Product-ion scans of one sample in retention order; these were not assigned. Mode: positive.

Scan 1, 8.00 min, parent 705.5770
159.1214 / 57
319.2262 / 54
352.2637 / 54
354.2768 / 89
375.2476 / 61
401.2005 / 999
402.2063 / 230
505.3502 / 50
600.4418 / 67
665.3377 / 52
703.5098 / 190

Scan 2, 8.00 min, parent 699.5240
189.1580 / 999
231.1550 / 327
255.1759 / 482
283.2549 / 396
311.2995 / 758
345.2326 / 620
365.2221 / 482
373.2236 / 362
375.1849 / 310
403.1920 / 293
479.3726 / 379
491.3882 / 293
497.3782 / 362
516.4629 / 310
527.3019 / 275
659.4505 / 275
659.4958 / 293
671.0283 / 310

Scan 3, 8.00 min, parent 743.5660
73.0648 / 169
184.0744 / 253
246.1170 / 112
261.2221 / 461
273.1781 / 171
283.2521 / 999
283.2658 / 574
340.2782 / 96
351.2282 / 97
401.3127 / 149
409.2106 / 290
417.2174 / 97
695.5194 / 260
743.5744 / 105

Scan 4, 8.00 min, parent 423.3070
95.0877 / 39
107.0871 / 41
109.1008 / 48
119.0834 / 34
135.1189 / 39
137.0974 / 58
147.1180 / 33
149.1332 / 81
165.0912 / 999
166.0950 / 104
191.1077 / 71
203.1059 / 67
203.1805 / 63
205.1198 / 171
217.1220 / 58
245.2216 / 42
273.1845 / 34
341.2513 / 37

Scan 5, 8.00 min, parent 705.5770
278.3384 / 154
319.2274 / 146
339.2924 / 123
353.2688 / 191
367.1964 / 200
368.2567 / 161
375.2501 / 192
401.1853 / 202
401.2087 / 661
402.2132 / 761
428.1577 / 392
456.3311 / 161
527.3762 / 131
634.4586 / 661
660.4997 / 184
667.4012 / 277
676.1749 / 999
703.4733 / 277

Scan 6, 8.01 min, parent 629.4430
121.1003 / 108
141.1288 / 60
150.1373 / 71
230.1663 / 186
239.1777 / 64
244.1604 / 62
261.2206 / 83
325.2594 / 69
335.2477 / 82
335.2632 / 287
336.2582 / 63
504.3671 / 67
522.4366 / 73
595.4683 / 76
613.4739 / 999
614.4906 / 346
614.7355 / 91
617.4961 / 67

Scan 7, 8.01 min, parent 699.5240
137.0896 / 165
149.1361 / 281
177.1127 / 320
329.2884 / 252
337.2865 / 126
345.2347 / 242
423.2723 / 446
491.3546 / 999
491.3871 / 126
494.4006 / 301
514.3498 / 145
525.2054 / 175
526.2113 / 175
699.5298 / 316

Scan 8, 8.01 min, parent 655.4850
125.1328 / 152
131.0898 / 211
159.1104 / 999
187.0372 / 155
212.9442 / 211
234.1107 / 233
321.2073 / 144
335.2577 / 233
377.1678 / 210
383.2045 / 211
479.2916 / 233
506.3502 / 144
506.4552 / 144
560.4579 / 433
651.6863 / 144

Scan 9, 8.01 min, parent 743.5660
283.2671 / 999
285.2717 / 500
337.2683 / 650
339.2599 / 450
401.3454 / 450
447.2664 / 575
478.0313 / 999
493.3629 / 474
511.3943 / 575
724.5303 / 474
725.7095 / 500

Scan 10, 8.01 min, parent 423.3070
95.0854 / 34
109.1006 / 47
121.1007 / 46
135.1140 / 70
137.0960 / 106
149.1323 / 42
161.1311 / 43
165.0909 / 999
166.0942 / 109
179.1052 / 52
191.1051 / 65
203.1790 / 63
205.1089 / 42
205.1229 / 140
231.1375 / 36
259.2432 / 38
271.2477 / 43
405.3152 / 45

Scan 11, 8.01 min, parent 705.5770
90.9839 / 261
151.1492 / 186
353.2536 / 281
353.2682 / 258
375.2442 / 203
401.2076 / 434
409.2877 / 276
409.3033 / 361
453.3647 / 290
489.3618 / 999
574.5659 / 434
607.4037 / 391
641.4206 / 304
646.5127 / 376

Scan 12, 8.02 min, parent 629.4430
121.1042 / 377
155.1103 / 167
227.1152 / 124
243.1579 / 130
243.2094 / 122
261.2232 / 336
275.2161 / 140
277.2130 / 251
335.2610 / 334
336.2593 / 335
353.2775 / 181
415.2708 / 197
517.3951 / 437
521.4375 / 138
613.4429 / 386
613.4871 / 999
614.4734 / 542
614.5018 / 187

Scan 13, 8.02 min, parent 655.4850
131.0823 / 536
329.2896 / 420
377.1930 / 256
379.1522 / 560
394.2397 / 340
418.2688 / 540
426.3443 / 260
453.3606 / 340
480.8160 / 579
483.3465 / 340
491.3778 / 999
513.3739 / 439
546.4370 / 260
555.4557 / 300

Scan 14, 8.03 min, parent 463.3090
170.9989 / 400
225.0377 / 577
225.1517 / 354
230.0571 / 666
269.0985 / 378
284.2616 / 666
296.2048 / 400
307.2189 / 533
339.2047 / 466
341.1891 / 503
341.2046 / 452
342.2117 / 999
372.1814 / 333
389.3071 / 355
392.2298 / 355
421.3376 / 378
423.3166 / 355
446.3455 / 333

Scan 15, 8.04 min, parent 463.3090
122.1059 / 102
155.0366 / 66
170.9900 / 47
181.0498 / 53
185.0039 / 32
241.1017 / 66
277.2189 / 55
282.1383 / 24
305.2539 / 24
309.1037 / 34
343.1946 / 119
348.1982 / 40
354.2829 / 28
377.2593 / 40
397.1512 / 64
445.3359 / 70
446.3485 / 47
463.3148 / 999

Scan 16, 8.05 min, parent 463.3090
134.0897 / 130
141.0903 / 82
176.1492 / 82
184.9978 / 65
219.2038 / 68
233.2254 / 62
239.1498 / 88
257.1829 / 56
335.2582 / 80
336.2112 / 82
346.2471 / 74
350.2061 / 62
403.2303 / 183
407.1839 / 80
422.3127 / 162
425.3579 / 74
461.4106 / 88
463.3038 / 999

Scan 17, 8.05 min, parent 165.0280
105.0668 / 134
109.1038 / 189
119.0850 / 223
127.0507 / 104
137.0999 / 999
138.0977 / 127
147.0783 / 106
150.0929 / 127

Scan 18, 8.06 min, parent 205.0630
95.0615 / 999
98.9619 / 252
104.0570 / 432
115.9658 / 367
124.9618 / 837
149.1026 / 441
149.1275 / 627
159.1205 / 297
163.0308 / 387
163.9998 / 261
165.1120 / 576
166.0898 / 223
177.1320 / 502
187.1168 / 279
188.1142 / 215
190.0889 / 214
190.1012 / 637
192.0940 / 495

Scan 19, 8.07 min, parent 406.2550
68.0433 / 40
112.9899 / 32
126.0378 / 999
132.1272 / 32
170.9949 / 123
173.1301 / 40
187.1451 / 40
199.0228 / 84
203.1173 / 72
214.0514 / 57
227.0514 / 44
315.2551 / 85
339.1933 / 59
350.1572 / 48
367.2069 / 149
367.2388 / 69
368.2497 / 95
390.2726 / 45

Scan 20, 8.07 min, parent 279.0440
67.0619 / 999
91.0559 / 74
93.0766 / 88
129.0930 / 96
149.1308 / 373
154.0731 / 184
163.1393 / 74
175.1562 / 83
176.1439 / 96
182.1298 / 127
195.1709 / 118
201.0450 / 539
209.1401 / 114
233.1782 / 149
237.1884 / 149
239.0846 / 79
240.0857 / 83
277.2247 / 92

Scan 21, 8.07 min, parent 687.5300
81.0679 / 195
184.0691 / 130
269.1349 / 349
349.2007 / 125
353.2295 / 105
379.2111 / 96
405.2594 / 88
409.1736 / 278
409.2563 / 999
410.2605 / 164
434.2090 / 119
485.3224 / 85
531.3651 / 85
547.3896 / 102
559.3803 / 263
575.4001 / 85
587.3867 / 85
589.3898 / 122

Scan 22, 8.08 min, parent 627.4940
67.0598 / 103
159.1162 / 160
189.1701 / 177
273.1933 / 294
277.2090 / 111
311.2560 / 103
349.2415 / 668
349.2586 / 132
350.2375 / 210
351.2476 / 999
352.2485 / 133
367.3332 / 90
515.4158 / 135
524.3763 / 93
581.4462 / 101
611.4669 / 158
613.4859 / 188
627.4869 / 392

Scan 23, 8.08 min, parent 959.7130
96.0873 / 106
140.0615 / 106
145.0310 / 243
263.2347 / 95
264.2413 / 70
278.2207 / 148
338.2742 / 74
347.0878 / 70
407.2647 / 88
413.1250 / 91
449.2809 / 120
538.3079 / 91
613.5397 / 197
681.2227 / 81
681.3487 / 999
682.3474 / 316
797.5624 / 109
958.0244 / 130

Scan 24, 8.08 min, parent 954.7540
109.1042 / 54
135.1214 / 66
159.1168 / 76
173.1589 / 98
245.2234 / 91
261.2140 / 225
280.2371 / 57
315.2466 / 85
333.2402 / 56
335.2563 / 999
336.2438 / 74
336.2597 / 52
337.2776 / 127
503.4190 / 66
595.4725 / 384
613.4839 / 153
614.4926 / 86
875.5749 / 60

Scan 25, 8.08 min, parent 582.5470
272.2324 / 195
301.2052 / 98
310.3304 / 52
378.3205 / 92
401.3097 / 59
466.4314 / 408
467.4290 / 279
468.4322 / 52
484.4493 / 171
503.3407 / 60
547.4919 / 59
554.5206 / 894
555.5321 / 946
556.5421 / 68
564.4941 / 254
564.5349 / 86
565.5257 / 66
582.5527 / 999

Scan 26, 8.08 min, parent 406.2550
55.0516 / 146
93.0691 / 172
95.0827 / 138
107.0922 / 226
126.0382 / 999
128.0325 / 92
133.0648 / 119
148.1200 / 84
154.9917 / 80
185.1289 / 85
199.1368 / 456
200.0367 / 77
211.0780 / 123
249.1839 / 77
361.2708 / 119
362.0973 / 80
367.2388 / 100
389.3357 / 115

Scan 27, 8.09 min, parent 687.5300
193.0444 / 266
303.2147 / 594
325.2185 / 253
335.2296 / 228
345.2809 / 948
349.2093 / 303
351.2245 / 278
405.1948 / 332
409.2518 / 862
411.2790 / 291
481.1665 / 506
490.3798 / 240
507.3633 / 266
533.3939 / 316
562.3821 / 670
616.7327 / 999
670.4437 / 303
687.5383 / 704

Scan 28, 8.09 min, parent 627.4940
245.1510 / 528
257.1947 / 301
273.1903 / 356
280.2361 / 381
291.2115 / 385
335.2537 / 238
337.2657 / 283
349.2354 / 371
351.2492 / 999
419.4885 / 371
539.4368 / 248
557.4584 / 255
575.4839 / 413
581.4444 / 263
595.4488 / 462
611.4714 / 343
613.4569 / 221
613.4848 / 408

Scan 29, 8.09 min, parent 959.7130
136.1174 / 357
145.0290 / 999
163.0321 / 255
175.1471 / 317
177.0515 / 693
263.2321 / 476
272.1607 / 206
307.2606 / 198
336.2529 / 198
347.2542 / 246
423.3794 / 198
478.2749 / 333
615.4852 / 529
673.4404 / 246
681.3568 / 885
682.3679 / 428
942.8204 / 246
959.7207 / 293

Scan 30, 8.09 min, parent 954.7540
79.0529 / 117
119.0886 / 124
135.1118 / 145
161.1358 / 219
243.2107 / 124
259.2083 / 127
261.1830 / 235
261.2138 / 115
261.2305 / 196
329.2846 / 158
335.2539 / 999
335.2723 / 141
336.2570 / 122
421.3037 / 127
596.4822 / 118
613.4763 / 133
615.4903 / 117
954.7441 / 164

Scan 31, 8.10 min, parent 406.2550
95.0849 / 362
97.0860 / 825
99.0218 / 333
99.0511 / 608
160.9939 / 999
178.1709 / 347
183.0812 / 333
191.1781 / 492
213.1667 / 407
218.1105 / 405
289.2808 / 319
300.2467 / 347
311.1400 / 333
335.2250 / 463
340.2473 / 794
368.3826 / 333
370.2476 / 811
372.2547 / 637

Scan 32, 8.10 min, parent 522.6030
97.0986 / 15
130.0870 / 11
133.0996 / 15
145.1026 / 29
156.0876 / 11
157.0962 / 10
192.1808 / 14
211.1489 / 19
229.1392 / 13
268.2998 / 14
289.1362 / 18
377.1995 / 15
414.2687 / 37
439.1745 / 13
481.4971 / 12
483.3543 / 40
507.4458 / 13
522.5970 / 999

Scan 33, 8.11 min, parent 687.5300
81.0699 / 309
157.1024 / 412
184.0678 / 323
243.1278 / 705
277.2209 / 382
280.2602 / 705
327.2500 / 397
350.1948 / 338
408.2063 / 382
409.2513 / 999
445.3085 / 338
529.3522 / 323
531.3522 / 382
634.4957 / 412
647.5011 / 529
658.4739 / 412
668.4865 / 309
673.5107 / 470

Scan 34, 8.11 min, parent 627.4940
175.1043 / 269
185.1329 / 284
245.1871 / 728
251.1963 / 394
255.1710 / 314
273.1764 / 999
275.1987 / 857
277.2165 / 270
279.2336 / 302
283.2514 / 419
283.2824 / 277
293.2086 / 265
349.2375 / 573
351.2521 / 856
352.2561 / 444
578.5098 / 320
595.4223 / 339
613.4839 / 331

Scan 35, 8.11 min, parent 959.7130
103.0556 / 275
111.0396 / 561
145.0276 / 723
163.1511 / 367
177.0564 / 347
197.1142 / 418
237.1222 / 387
261.2258 / 326
263.2325 / 723
301.2510 / 367
335.2602 / 999
372.2596 / 336
407.2829 / 296
415.3363 / 397
507.2254 / 418
617.4345 / 408
716.7551 / 296
872.6141 / 316

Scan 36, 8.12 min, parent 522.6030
73.0293 / 250
135.0784 / 250
184.0699 / 420
186.0615 / 248
195.1739 / 319
201.1200 / 305
238.1913 / 333
244.1447 / 388
299.1842 / 999
311.2971 / 486
351.2676 / 791
368.3533 / 264
387.2155 / 250
434.1451 / 292
449.3592 / 250
475.4466 / 902
491.3093 / 264
506.4473 / 292

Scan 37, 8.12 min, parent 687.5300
177.0489 / 844
267.0012 / 844
273.2203 / 464
281.1463 / 478
288.1055 / 394
335.2868 / 562
338.0938 / 520
349.1995 / 422
351.2115 / 369
409.1458 / 394
420.2674 / 478
475.3853 / 422
501.3611 / 999
597.4649 / 408
646.5024 / 745
647.4429 / 422
669.4669 / 366
685.3357 / 408

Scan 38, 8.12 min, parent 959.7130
97.0323 / 666
123.1183 / 553
145.0257 / 999
163.0805 / 691
165.1225 / 364
231.1443 / 641
245.2393 / 603
263.2411 / 490
266.0959 / 465
269.2322 / 653
329.2556 / 395
339.2819 / 477
371.2675 / 616
520.1989 / 653
540.4122 / 490
552.3248 / 377
601.4261 / 427
901.7820 / 678

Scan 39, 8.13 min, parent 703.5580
351.2526 / 999

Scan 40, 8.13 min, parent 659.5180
347.1743 / 999

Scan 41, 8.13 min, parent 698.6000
311.2949 / 999
312.2981 / 199

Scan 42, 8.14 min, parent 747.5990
169.1061 / 761
533.4041 / 999
573.3945 / 714

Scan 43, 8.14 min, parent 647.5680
81.0700 / 615
93.0687 / 461
107.0888 / 403
109.1022 / 499
119.0896 / 716
161.1300 / 461
185.1273 / 398
261.2210 / 665
263.2416 / 577
275.2301 / 553
311.2559 / 977
312.2581 / 721
335.2553 / 999
367.2434 / 813
369.3117 / 426
615.4946 / 721
616.5010 / 553
647.5637 / 666

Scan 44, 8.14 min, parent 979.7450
699.3517 / 999
700.3741 / 265
811.4590 / 253
817.5256 / 343

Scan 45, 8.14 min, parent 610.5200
283.2626 / 903
284.2652 / 242
311.2932 / 999
312.3010 / 239
553.3080 / 33

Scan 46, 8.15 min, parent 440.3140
119.0896 / 35
165.0887 / 95
165.1945 / 42
175.0739 / 37
189.0886 / 50
190.0975 / 41
203.1049 / 96
205.1279 / 44
241.1305 / 40
243.1371 / 65
255.1414 / 40
283.1688 / 55
311.2024 / 39
379.2632 / 155
407.2821 / 35
408.3064 / 54
422.3165 / 999
423.3218 / 254

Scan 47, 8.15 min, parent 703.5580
353.2714 / 999
409.2948 / 726
701.4931 / 997

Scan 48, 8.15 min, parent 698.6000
311.2947 / 999
312.2972 / 175

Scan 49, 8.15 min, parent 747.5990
89.0563 / 325
258.1640 / 550
264.2799 / 525
327.2298 / 450
368.3503 / 599
391.2311 / 425
421.2686 / 749
450.2980 / 375
466.2761 / 875
541.3806 / 450
548.3330 / 999
559.4315 / 350
603.5049 / 475
615.4140 / 350
661.4288 / 650
717.4697 / 425
732.9045 / 550
747.6003 / 732

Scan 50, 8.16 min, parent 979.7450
537.2991 / 334
685.3795 / 143
699.3524 / 999
700.3422 / 337
817.5310 / 225

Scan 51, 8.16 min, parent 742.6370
69.0707 / 47
111.1189 / 36
185.0977 / 37
191.1008 / 45
215.1438 / 38
311.2943 / 999
312.3000 / 188
355.3316 / 57
369.3254 / 37
388.1791 / 37
443.2701 / 40
456.3026 / 35
503.2648 / 38
529.3983 / 91
542.3889 / 49
673.2144 / 131
684.4821 / 37
725.5104 / 66

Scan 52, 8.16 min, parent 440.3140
107.0847 / 82
121.1039 / 80
149.1331 / 56
165.0894 / 189
189.0905 / 65
203.1057 / 60
205.1223 / 119
215.1425 / 67
216.1095 / 57
217.1225 / 112
231.1294 / 78
269.1409 / 70
340.3316 / 65
379.2640 / 96
411.3189 / 83
422.3165 / 999
423.3069 / 98
423.3258 / 58

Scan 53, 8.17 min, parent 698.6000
260.1376 / 31
311.2940 / 999
312.2980 / 149
313.3030 / 47

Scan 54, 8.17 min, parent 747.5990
97.0705 / 288
111.1172 / 392
137.0662 / 588
177.0588 / 450
312.2495 / 490
323.2474 / 252
390.1631 / 999
443.4124 / 411
450.2775 / 294
451.3755 / 255
465.2609 / 294
536.4011 / 255
629.3853 / 333
686.5201 / 490
709.4155 / 274
719.4943 / 333
733.4699 / 411

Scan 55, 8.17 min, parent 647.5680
91.0602 / 846
117.0693 / 455
129.8746 / 423
149.0992 / 906
183.1750 / 800
185.1398 / 776
201.1493 / 423
243.2111 / 999
245.2248 / 470
277.2232 / 423
293.2418 / 600
295.2372 / 552
295.2649 / 470
309.2376 / 588
311.2625 / 975
339.2842 / 611
370.3226 / 505
629.4835 / 571

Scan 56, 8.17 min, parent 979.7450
276.1573 / 247
289.2545 / 142
409.1874 / 131
484.4056 / 110
511.3663 / 110
537.3099 / 137
681.4621 / 189
685.7548 / 152
699.3501 / 999
700.3405 / 110
784.3901 / 121
801.4610 / 279
860.7342 / 179

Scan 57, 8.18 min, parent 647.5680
85.0733 / 689
95.0930 / 490
109.1002 / 978
135.1163 / 821
145.0987 / 474
175.1505 / 490
263.2425 / 556
279.2287 / 561
279.2457 / 473
280.2339 / 662
311.2554 / 649
351.2523 / 814
353.2674 / 649
429.3003 / 583
531.4054 / 490
615.4887 / 999
616.4699 / 663
629.4905 / 498

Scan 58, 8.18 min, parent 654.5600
311.2916 / 999
312.2936 / 260
463.3598 / 38
515.3856 / 36

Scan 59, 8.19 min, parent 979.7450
179.0550 / 412
323.0917 / 500
536.4373 / 369
572.3641 / 412
623.5158 / 629
655.4911 / 738
678.5475 / 478
685.3729 / 369
688.4390 / 412
690.4438 / 412
699.3557 / 890
700.3796 / 760
787.4468 / 434
801.4633 / 456
802.4506 / 586
817.5323 / 999
964.7035 / 391
977.6036 / 521

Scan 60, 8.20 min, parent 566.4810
123.0741 / 32
283.2302 / 38
283.2630 / 946
284.2681 / 304
311.2925 / 999
312.2963 / 481
312.3182 / 51
525.3593 / 69

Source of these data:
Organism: Lecanicillium psalliotae
Acquired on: Xevo TQ MS
Run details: medium: oats; strain: H35
Dataset: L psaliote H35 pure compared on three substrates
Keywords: Hyperparasite fungi
Accession: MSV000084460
